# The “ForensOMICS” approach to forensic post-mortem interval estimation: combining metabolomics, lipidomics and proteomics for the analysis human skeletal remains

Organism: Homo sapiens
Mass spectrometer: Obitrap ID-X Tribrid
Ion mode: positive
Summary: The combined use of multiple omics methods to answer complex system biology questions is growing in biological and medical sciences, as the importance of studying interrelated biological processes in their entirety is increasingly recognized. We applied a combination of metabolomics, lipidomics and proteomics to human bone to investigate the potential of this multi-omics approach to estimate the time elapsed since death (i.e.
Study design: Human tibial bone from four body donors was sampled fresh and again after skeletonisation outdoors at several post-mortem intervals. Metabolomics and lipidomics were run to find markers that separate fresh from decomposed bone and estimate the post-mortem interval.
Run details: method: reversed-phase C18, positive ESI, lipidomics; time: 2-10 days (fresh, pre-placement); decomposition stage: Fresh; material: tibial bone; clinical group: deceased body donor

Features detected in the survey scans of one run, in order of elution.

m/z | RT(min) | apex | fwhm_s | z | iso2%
872.699 | 8.51 | 7.4e5 | 7 | - | -
797.500 | 8.51 | 7.3e5 | 9 | 2 | -
819.513 | 8.51 | 7.1e5 | 10 | - | -
869.649 | 8.51 | 7.1e5 | 5 | - | -
722.595 | 8.51 | 6.6e5 | 10 | - | -
834.617 | 8.51 | 6.1e5 | 6 | - | -
866.602 | 8.51 | 5.5e5 | 9 | - | -
769.639 | 8.52 | 1.9e6 | 7 | - | -
900.732 | 8.52 | 1.4e6 | 11 | - | -
887.611 | 8.52 | 1.1e6 | 26 | - | -
843.708 | 8.52 | 8.3e5 | 24 | - | -
815.678 | 8.52 | 5.7e5 | 6 | - | -
709.949 | 8.53 | 8.8e5 | 5 | - | -
646.972 | 8.54 | 6.3e5 | 3 | - | -
814.673 | 8.55 | 1.4e6 | 10 | - | -
554.061 | 8.55 | 1.3e6 | 4 | - | -
607.765 | 8.55 | 1.0e6 | 7 | - | -
651.123 | 8.55 | 1.0e6 | 20 | - | -
469.362 | 8.55 | 9.3e5 | 3 | - | -
656.533 | 8.55 | 8.3e5 | 20 | - | -
775.989 | 8.55 | 8.3e5 | 10 | - | -
844.711 | 8.55 | 7.7e5 | 3 | - | -
764.605 | 8.55 | 6.9e5 | 4 | - | -
523.337 | 8.55 | 6.7e5 | 3 | - | -
806.690 | 8.55 | 6.7e5 | 3 | - | -
598.421 | 8.55 | 6.6e5 | 7 | - | -
540.412 | 8.55 | 6.2e5 | 13 | - | -
967.666 | 8.55 | 6.0e5 | 9 | - | -
552.354 | 8.55 | 5.9e5 | 6 | - | -
665.798 | 8.55 | 5.8e5 | 7 | - | -
710.595 | 8.56 | 1.8e6 | 6 | 1 | -
891.712 | 8.56 | 1.7e6 | 6 | - | -
757.597 | 8.56 | 1.2e6 | 7 | 1 | -
873.682 | 8.56 | 6.8e5 | 6 | - | -
696.652 | 8.56 | 6.7e5 | 3 | - | -
557.446 | 8.56 | 6.6e5 | 10 | - | -
855.633 | 8.56 | 6.6e5 | 3 | - | -
761.654 | 8.57 | 1.9e6 | 5 | - | -
419.317 | 8.57 | 6.4e5 | 12 | - | -
588.534 | 8.58 | 7.3e5 | 4 | - | -
539.720 | 8.58 | 5.3e5 | 4 | - | -
787.601 | 8.59 | 7.6e5 | 8 | - | -
915.691 | 8.59 | 5.3e5 | 9 | - | -
748.611 | 8.60 | 2.2e6 | 3 | 1 | -
899.696 | 8.60 | 2.2e6 | 29 | - | -
793.066 | 8.60 | 1.6e6 | 3 | - | -
980.776 | 8.60 | 1.5e6 | 21 | - | -
737.614 | 8.60 | 1.0e6 | 7 | - | -
924.643 | 8.60 | 7.6e5 | 18 | - | -
584.438 | 8.60 | 6.7e5 | 6 | - | -
939.690 | 8.60 | 5.8e5 | 10 | - | -
645.499 | 8.60 | 5.7e5 | 11 | - | -
977.747 | 8.60 | 5.4e5 | 7 | - | -
716.621 | 8.61 | 2.4e6 | 13 | - | -
831.696 | 8.61 | 1.4e6 | 6 | 1 | -
619.531 | 8.61 | 1.2e6 | 5 | 1 | -
686.558 | 8.61 | 6.2e5 | 4 | - | -
774.626 | 8.62 | 1.3e6 | 12 | - | -
778.620 | 8.62 | 7.7e5 | 6 | - | -
1004.778 | 8.62 | 6.1e5 | 32 | - | -
744.652 | 8.62 | 5.8e5 | 9 | - | -
852.691 | 8.63 | 2.1e6 | 13 | 1 | -
817.615 | 8.63 | 7.0e5 | 7 | - | -
900.697 | 8.63 | 6.6e5 | 6 | - | -
875.696 | 8.64 | 9.2e5 | 5 | - | -
843.633 | 8.65 | 1.5e6 | 8 | 1 | -
713.578 | 8.65 | 1.3e6 | 9 | - | -
717.624 | 8.65 | 1.2e6 | 13 | - | -
442.339 | 8.65 | 5.6e5 | 16 | - | -
902.710 | 8.65 | 1.3e6 | 6 | - | -
869.649 | 8.65 | 1.1e6 | 6 | 1 | -
981.781 | 8.65 | 9.4e5 | 25 | - | -
867.711 | 8.66 | 2.3e6 | 11 | - | -
868.722 | 8.66 | 2.3e6 | 21 | - | -
854.672 | 8.66 | 1.1e6 | 4 | - | -
836.695 | 8.66 | 9.7e5 | 8 | - | -
583.412 | 8.66 | 9.1e5 | 11 | - | -
757.038 | 8.66 | 7.0e5 | 12 | - | -
665.923 | 8.66 | 6.4e5 | 11 | - | -
871.662 | 8.66 | 5.6e5 | 5 | - | -
909.796 | 8.66 | 5.4e5 | 2 | - | -
811.607 | 8.67 | 1.5e6 | 5 | 1 | -
968.168 | 8.67 | 7.6e5 | 8 | - | -
483.880 | 8.67 | 6.6e5 | 15 | - | -
637.116 | 8.68 | 7.0e5 | 16 | - | -
666.469 | 8.68 | 5.5e5 | 3 | - | -
935.735 | 8.69 | 2.2e6 | 26 | - | -
917.726 | 8.69 | 1.6e6 | 18 | - | -
926.794 | 8.69 | 1.5e6 | 8 | - | -
1185.851 | 8.69 | 1.4e6 | 4 | - | -
841.694 | 8.69 | 1.4e6 | 16 | 1 | -
841.525 | 8.69 | 9.0e5 | 6 | - | -
645.499 | 8.69 | 8.8e5 | 4 | - | -
789.615 | 8.69 | 8.6e5 | 9 | - | -
1008.846 | 8.69 | 8.5e5 | 11 | - | -
866.602 | 8.69 | 8.3e5 | 5 | - | -
552.688 | 8.69 | 8.0e5 | 4 | - | -
592.568 | 8.69 | 7.6e5 | 4 | - | -
979.763 | 8.69 | 7.5e5 | 54 | - | -
797.500 | 8.69 | 7.1e5 | 3 | - | -
612.763 | 8.69 | 7.0e5 | 4 | - | -
672.528 | 8.69 | 6.8e5 | 10 | - | -
552.485 | 8.69 | 6.5e5 | 7 | - | -
809.703 | 8.69 | 6.4e5 | 2 | - | -
779.051 | 8.69 | 6.2e5 | 3 | - | -
989.786 | 8.69 | 6.1e5 | 12 | - | -
452.360 | 8.69 | 5.4e5 | 12 | - | -
748.622 | 8.70 | 2.4e6 | 5 | 1 | -
908.715 | 8.70 | 1.3e6 | 20 | - | -
802.657 | 8.70 | 9.9e5 | 11 | 1 | -
724.611 | 8.71 | 2.2e6 | 12 | 1 | -
1038.780 | 8.71 | 1.0e6 | 5 | - | -
910.126 | 8.71 | 8.8e5 | 9 | - | -
995.833 | 8.73 | 1.5e6 | 16 | 1 | -
700.573 | 8.73 | 1.3e6 | 4 | 1 | -
872.699 | 8.73 | 9.1e5 | 4 | - | -
972.756 | 8.74 | 1.0e6 | 8 | - | -
844.588 | 8.74 | 9.5e5 | 26 | - | -
612.429 | 8.74 | 9.3e5 | 7 | - | -
732.548 | 8.75 | 1.4e6 | 8 | - | -
731.545 | 8.75 | 1.4e6 | 5 | - | -
888.694 | 8.75 | 1.2e6 | 9 | 1 | -
729.602 | 8.75 | 1.2e6 | 6 | - | -
622.441 | 8.75 | 1.1e6 | 18 | - | -
583.078 | 8.75 | 9.9e5 | 4 | - | -
493.652 | 8.75 | 9.2e5 | 5 | - | -
537.678 | 8.75 | 8.8e5 | 6 | - | -
830.688 | 8.75 | 8.1e5 | 9 | - | -
665.799 | 8.75 | 6.8e5 | 8 | - | -
496.386 | 8.75 | 6.7e5 | 27 | - | -
828.679 | 8.75 | 6.3e5 | 5 | - | -
539.720 | 8.75 | 6.3e5 | 6 | - | -
523.337 | 8.75 | 5.8e5 | 8 | - | -
738.590 | 8.77 | 1.0e6 | 6 | 1 | -
801.623 | 8.77 | 2.2e6 | 5 | 1 | -
751.629 | 8.77 | 1.9e6 | 11 | - | -
914.710 | 8.77 | 1.2e6 | 8 | - | -
996.772 | 8.77 | 1.2e6 | 23 | 1 | -
961.754 | 8.77 | 8.6e5 | 29 | - | -
687.936 | 8.77 | 8.3e5 | 11 | - | -
597.753 | 8.77 | 7.7e5 | 12 | - | -
662.574 | 8.77 | 7.7e5 | 5 | - | -
820.014 | 8.77 | 7.4e5 | 6 | - | -
853.695 | 8.77 | 7.1e5 | 5 | - | -
643.909 | 8.77 | 6.5e5 | 6 | - | -
513.421 | 8.77 | 6.5e5 | 22 | - | -
766.620 | 8.77 | 6.1e5 | 3 | - | -
971.757 | 8.78 | 2.0e6 | 17 | - | -
568.736 | 8.78 | 1.0e6 | 7 | - | -
469.362 | 8.78 | 8.8e5 | 23 | 2 | -
491.877 | 8.78 | 7.9e5 | 20 | - | -
668.985 | 8.78 | 7.3e5 | 13 | - | -
524.710 | 8.79 | 1.2e6 | 8 | - | -
757.560 | 8.79 | 9.9e5 | 3 | - | -
593.090 | 8.79 | 9.8e5 | 16 | - | -
483.880 | 8.79 | 8.8e5 | 11 | - | -
866.602 | 8.79 | 5.8e5 | 2 | - | -
599.382 | 8.79 | 5.7e5 | 5 | - | -
953.821 | 8.80 | 1.9e6 | 22 | - | -
713.012 | 8.80 | 8.0e5 | 47 | - | -
714.588 | 8.80 | 6.2e5 | 4 | - | -
929.742 | 8.81 | 2.2e6 | 26 | - | -
759.575 | 8.81 | 1.1e6 | 5 | - | -
1023.791 | 8.81 | 6.1e5 | 7 | - | -
784.662 | 8.81 | 6.0e5 | 6 | - | -
825.623 | 8.82 | 1.1e6 | 5 | - | -
740.605 | 8.84 | 2.2e6 | 5 | 1 | -
968.168 | 8.84 | 6.1e5 | 3 | - | -
726.626 | 8.85 | 1.8e6 | 5 | 1 | -
936.823 | 8.85 | 1.6e6 | 6 | 1 | -
776.641 | 8.85 | 1.6e6 | 17 | 1 | -
766.620 | 8.85 | 1.5e6 | 5 | 1 | -
856.748 | 8.85 | 1.4e6 | 7 | - | -
698.594 | 8.85 | 8.5e5 | 5 | - | -
568.568 | 8.85 | 7.4e5 | 3 | 2 | -
369.353 | 8.85 | 7.3e5 | 6 | - | -
932.140 | 8.85 | 7.0e5 | 3 | - | -
1022.787 | 8.85 | 6.9e5 | 11 | - | -
624.557 | 8.85 | 6.4e5 | 5 | - | -
717.564 | 8.85 | 5.7e5 | 7 | - | -
747.615 | 8.85 | 5.4e5 | 3 | - | -
539.386 | 8.86 | 8.6e5 | 38 | - | -
862.675 | 8.86 | 5.4e5 | 9 | - | -
646.972 | 8.87 | 6.4e5 | 11 | - | -
565.568 | 8.88 | 2.1e6 | 5 | 1 | -
972.739 | 8.88 | 1.8e6 | 4 | 1 | -
962.838 | 8.88 | 1.7e6 | 6 | 1 | -
832.669 | 8.88 | 1.2e6 | 5 | 1 | -
610.626 | 8.88 | 8.6e5 | 4 | - | -
898.717 | 8.88 | 7.3e5 | 12 | - | -
816.676 | 8.88 | 7.1e5 | 4 | - | -
537.678 | 8.88 | 6.7e5 | 5 | - | -
873.699 | 8.88 | 6.4e5 | 5 | - | -
594.948 | 8.88 | 6.3e5 | 8 | - | -
809.708 | 8.88 | 6.3e5 | 6 | - | -
743.581 | 8.89 | 1.9e6 | 7 | - | -
742.621 | 8.89 | 1.8e6 | 5 | - | -
744.585 | 8.89 | 1.5e6 | 20 | - | -
978.760 | 8.89 | 1.0e6 | 50 | - | -
714.623 | 8.89 | 6.8e5 | 3 | - | -
943.740 | 8.90 | 7.7e5 | 13 | - | -
598.087 | 8.90 | 6.8e5 | 33 | - | -
826.711 | 8.91 | 1.1e6 | 8 | - | -
709.949 | 8.91 | 9.3e5 | 4 | - | -
578.415 | 8.91 | 9.1e5 | 14 | - | -
554.395 | 8.91 | 7.7e5 | 7 | - | -
439.384 | 8.91 | 6.9e5 | 42 | - | -
642.113 | 8.91 | 5.8e5 | 6 | - | -
785.629 | 8.91 | 5.5e5 | 6 | - | -
743.624 | 8.91 | 9.3e5 | 7 | - | -
637.116 | 8.91 | 6.3e5 | 9 | - | -
612.762 | 8.91 | 5.3e5 | 12 | - | -
581.704 | 8.91 | 5.3e5 | 3 | - | -
769.596 | 8.92 | 2.2e6 | 9 | 1 | -
801.623 | 8.92 | 1.6e6 | 6 | - | -
946.720 | 8.92 | 1.0e6 | 3 | - | -
709.517 | 8.92 | 8.5e5 | 24 | - | -
834.616 | 8.92 | 7.3e5 | 7 | - | -
690.998 | 8.92 | 7.0e5 | 20 | - | -
759.577 | 8.92 | 6.8e5 | 3 | - | -
601.472 | 8.92 | 6.1e5 | 9 | - | -
769.675 | 8.92 | 5.9e5 | 4 | - | -
841.524 | 8.92 | 5.8e5 | 4 | - | -
827.637 | 8.93 | 1.7e6 | 7 | 1 | -
910.126 | 8.93 | 6.3e5 | 7 | - | -
956.764 | 8.94 | 1.1e6 | 12 | - | -
523.002 | 8.95 | 1.1e6 | 8 | - | -
651.457 | 8.95 | 9.6e5 | 14 | - | -
829.653 | 8.95 | 9.0e5 | 13 | - | -
924.699 | 8.95 | 8.3e5 | 17 | - | -
668.985 | 8.95 | 7.7e5 | 4 | - | -
628.501 | 8.95 | 7.0e5 | 8 | - | -
903.656 | 8.96 | 8.0e5 | 3 | - | -
799.607 | 8.96 | 6.8e5 | 5 | - | -
802.658 | 8.97 | 1.1e6 | 9 | 1 | -
825.623 | 8.97 | 9.9e5 | 7 | - | -
508.327 | 8.97 | 6.9e5 | 8 | - | -
924.643 | 8.97 | 6.7e5 | 7 | - | -
839.718 | 8.97 | 6.6e5 | 3 | - | -
771.608 | 8.97 | 6.3e5 | 4 | - | -
665.923 | 8.97 | 5.8e5 | 14 | - | -
554.061 | 8.98 | 9.7e5 | 7 | - | -
534.388 | 8.98 | 9.3e5 | 21 | - | -
851.639 | 8.98 | 7.4e5 | 4 | - | -
758.223 | 8.99 | 1.1e6 | 5 | 1 | -
536.405 | 8.99 | 6.5e5 | 13 | - | -
1006.790 | 8.99 | 6.5e5 | 5 | - | -
915.726 | 8.99 | 6.1e5 | 4 | - | -
710.595 | 9.00 | 1.7e6 | 8 | - | -
855.670 | 9.00 | 1.6e6 | 17 | 1 | -
853.653 | 9.00 | 1.2e6 | 7 | 1 | -
884.757 | 9.00 | 9.9e5 | 9 | 1 | -
552.353 | 9.00 | 9.4e5 | 17 | - | -
833.640 | 9.00 | 7.5e5 | 11 | - | -
859.105 | 9.00 | 7.4e5 | 6 | - | -
776.574 | 9.00 | 7.1e5 | 17 | - | -
540.412 | 9.00 | 6.3e5 | 3 | - | -
878.642 | 9.00 | 6.3e5 | 3 | - | -
778.620 | 9.00 | 5.4e5 | 4 | - | -
914.761 | 9.01 | 1.5e6 | 21 | - | -
929.760 | 9.01 | 1.3e6 | 7 | - | -
744.636 | 9.01 | 1.2e6 | 6 | 1 | -
938.805 | 9.01 | 9.3e5 | 5 | - | -
584.438 | 9.01 | 5.9e5 | 11 | - | -
968.168 | 9.01 | 5.8e5 | 8 | - | -
742.621 | 9.02 | 1.8e6 | 4 | 1 | -
636.782 | 9.02 | 1.5e6 | 4 | - | -
957.790 | 9.02 | 7.7e5 | 17 | - | -
596.511 | 9.02 | 7.2e5 | 9 | - | -
599.381 | 9.02 | 6.2e5 | 3 | - | -
557.446 | 9.02 | 6.2e5 | 4 | - | -
989.785 | 9.02 | 6.0e5 | 9 | - | -
747.570 | 9.02 | 5.9e5 | 7 | - | -
737.615 | 9.02 | 5.8e5 | 8 | - | -
881.685 | 9.02 | 1.7e6 | 16 | - | -
839.708 | 9.02 | 9.9e5 | 8 | - | -
651.123 | 9.02 | 9.1e5 | 8 | - | -
795.612 | 9.02 | 8.2e5 | 9 | - | -
711.598 | 9.02 | 7.3e5 | 7 | - | -
524.710 | 9.02 | 6.9e5 | 5 | - | -
637.116 | 9.02 | 6.3e5 | 5 | - | -
855.745 | 9.03 | 2.4e6 | 8 | - | -
761.591 | 9.03 | 1.5e6 | 5 | - | -
762.628 | 9.03 | 1.1e6 | 13 | - | -
775.606 | 9.03 | 9.8e5 | 4 | - | -
757.674 | 9.03 | 7.0e5 | 3 | - | -
933.717 | 9.03 | 6.5e5 | 18 | - | -
690.998 | 9.03 | 5.7e5 | 5 | - | -
936.788 | 9.04 | 1.4e6 | 16 | - | -
852.692 | 9.04 | 9.3e5 | 11 | 1 | -
528.408 | 9.04 | 7.9e5 | 9 | - | -
861.738 | 9.04 | 5.4e5 | 5 | - | -
773.591 | 9.05 | 1.3e6 | 5 | 1 | -
882.764 | 9.06 | 2.4e6 | 13 | - | -
842.705 | 9.06 | 1.3e6 | 6 | - | -
909.625 | 9.06 | 9.4e5 | 6 | - | -
786.671 | 9.06 | 7.0e5 | 3 | - | -
736.610 | 9.08 | 1.1e6 | 11 | - | -
789.614 | 9.09 | 2.0e6 | 5 | - | -
662.573 | 9.09 | 1.3e6 | 7 | 1 | -
799.607 | 9.09 | 1.2e6 | 6 | 1 | -
745.592 | 9.09 | 1.0e6 | 19 | - | -
672.491 | 9.09 | 6.9e5 | 5 | - | -
724.611 | 9.10 | 1.0e6 | 12 | 1 | -
879.668 | 9.10 | 7.3e5 | 12 | - | -
771.611 | 9.10 | 6.5e5 | 3 | - | -
815.633 | 9.11 | 1.3e6 | 4 | - | -
915.768 | 9.11 | 9.5e5 | 20 | - | -
583.412 | 9.11 | 8.2e5 | 19 | - | -
483.880 | 9.12 | 1.1e6 | 11 | - | -
817.681 | 9.12 | 9.2e5 | 7 | - | -
524.710 | 9.12 | 8.1e5 | 7 | - | -
745.637 | 9.12 | 5.8e5 | 2 | - | -
750.626 | 9.13 | 1.3e6 | 11 | 1 | -
909.625 | 9.13 | 9.0e5 | 2 | - | -
483.410 | 9.13 | 8.4e5 | 11 | - | -
950.719 | 9.13 | 7.3e5 | 4 | - | -
513.420 | 9.13 | 7.3e5 | 3 | - | -
593.090 | 9.13 | 7.1e5 | 6 | - | -
442.339 | 9.13 | 6.3e5 | 16 | - | -
954.153 | 9.13 | 5.6e5 | 5 | - | -
591.497 | 9.13 | 5.3e5 | 4 | - | -
937.792 | 9.14 | 1.3e6 | 13 | - | -
659.515 | 9.14 | 1.1e6 | 5 | - | -
837.092 | 9.14 | 9.7e5 | 12 | - | -
597.753 | 9.14 | 9.0e5 | 12 | - | -
854.706 | 9.14 | 8.5e5 | 14 | - | -
685.501 | 9.15 | 1.2e6 | 4 | - | -
902.630 | 9.15 | 1.1e6 | 13 | - | -
1082.806 | 9.15 | 8.5e5 | 10 | - | -
926.713 | 9.15 | 6.9e5 | 10 | - | -
728.642 | 9.16 | 2.3e6 | 5 | 1 | -
957.768 | 9.16 | 1.4e6 | 7 | - | -
816.677 | 9.16 | 1.3e6 | 8 | - | -
954.824 | 9.16 | 1.3e6 | 7 | - | -
886.721 | 9.16 | 1.1e6 | 26 | - | -
595.531 | 9.16 | 7.2e5 | 3 | - | -
827.709 | 9.18 | 1.8e6 | 23 | 1 | -
621.547 | 9.18 | 1.5e6 | 5 | - | -
843.709 | 9.18 | 9.7e5 | 20 | - | -
737.630 | 9.18 | 8.9e5 | 4 | - | -
578.415 | 9.18 | 5.4e5 | 3 | - | -
1184.847 | 9.19 | 2.3e6 | 10 | 1 | -
666.605 | 9.19 | 2.2e6 | 5 | 1 | -
644.496 | 9.19 | 2.1e6 | 5 | 1 | -
880.617 | 9.19 | 2.0e6 | 11 | - | -
800.562 | 9.19 | 1.8e6 | 9 | - | -
1097.798 | 9.19 | 1.7e6 | 11 | - | -
888.113 | 9.19 | 1.7e6 | 6 | - | -
945.653 | 9.19 | 1.6e6 | 5 | - | -
775.486 | 9.19 | 1.5e6 | 10 | - | -
965.718 | 9.19 | 1.5e6 | 9 | - | -
688.522 | 9.19 | 1.4e6 | 12 | 1 | -
924.644 | 9.19 | 1.4e6 | 9 | - | -
571.462 | 9.19 | 1.3e6 | 25 | - | -
866.601 | 9.19 | 1.2e6 | 11 | - | -
968.168 | 9.19 | 1.2e6 | 7 | - | -
731.962 | 9.19 | 1.2e6 | 11 | - | -
931.638 | 9.19 | 1.0e6 | 9 | 2 | -
833.641 | 9.19 | 9.2e5 | 3 | - | -
841.526 | 9.19 | 8.8e5 | 7 | - | -
981.778 | 9.19 | 7.8e5 | 22 | - | -
779.051 | 9.19 | 7.8e5 | 8 | - | -
800.690 | 9.19 | 6.7e5 | 5 | - | -
888.614 | 9.19 | 6.6e5 | 5 | - | -
564.360 | 9.19 | 6.6e5 | 4 | - | -
601.472 | 9.19 | 6.4e5 | 17 | - | -
672.492 | 9.19 | 6.3e5 | 3 | - | -
747.568 | 9.19 | 5.8e5 | 5 | - | -
993.750 | 9.20 | 2.3e6 | 29 | - | -
924.699 | 9.20 | 8.4e5 | 5 | - | -
871.740 | 9.21 | 2.4e6 | 20 | - | -
785.627 | 9.21 | 1.5e6 | 6 | 1 | -
941.706 | 9.21 | 1.2e6 | 18 | - | -
873.681 | 9.21 | 6.8e5 | 11 | - | -
596.511 | 9.21 | 6.4e5 | 11 | - | -
928.727 | 9.22 | 1.7e6 | 24 | - | -
952.742 | 9.22 | 1.1e6 | 7 | - | -
540.412 | 9.22 | 6.5e5 | 17 | - | -
967.721 | 9.22 | 6.2e5 | 10 | - | -
900.779 | 9.22 | 6.0e5 | 6 | - | -
726.630 | 9.23 | 8.2e5 | 12 | - | -
513.421 | 9.23 | 7.6e5 | 6 | - | -
934.734 | 9.24 | 1.9e6 | 6 | - | -
872.743 | 9.24 | 1.3e6 | 20 | - | -
994.829 | 9.24 | 1.3e6 | 4 | - | -
844.708 | 9.24 | 1.2e6 | 11 | - | -
845.721 | 9.24 | 1.2e6 | 16 | - | -
628.553 | 9.24 | 1.1e6 | 6 | - | -
967.666 | 9.24 | 1.0e6 | 12 | - | -
989.680 | 9.24 | 7.4e5 | 6 | - | -
890.708 | 9.24 | 7.3e5 | 3 | - | -
629.555 | 9.24 | 7.2e5 | 3 | - | -
536.405 | 9.24 | 6.3e5 | 5 | - | -
943.724 | 9.25 | 1.7e6 | 16 | - | -
983.794 | 9.27 | 6.1e5 | 6 | - | -
834.683 | 9.29 | 2.5e6 | 14 | - | -
802.657 | 9.29 | 1.9e6 | 4 | 1 | -
664.589 | 9.29 | 9.6e5 | 7 | - | -
578.588 | 9.29 | 8.9e5 | 5 | - | -
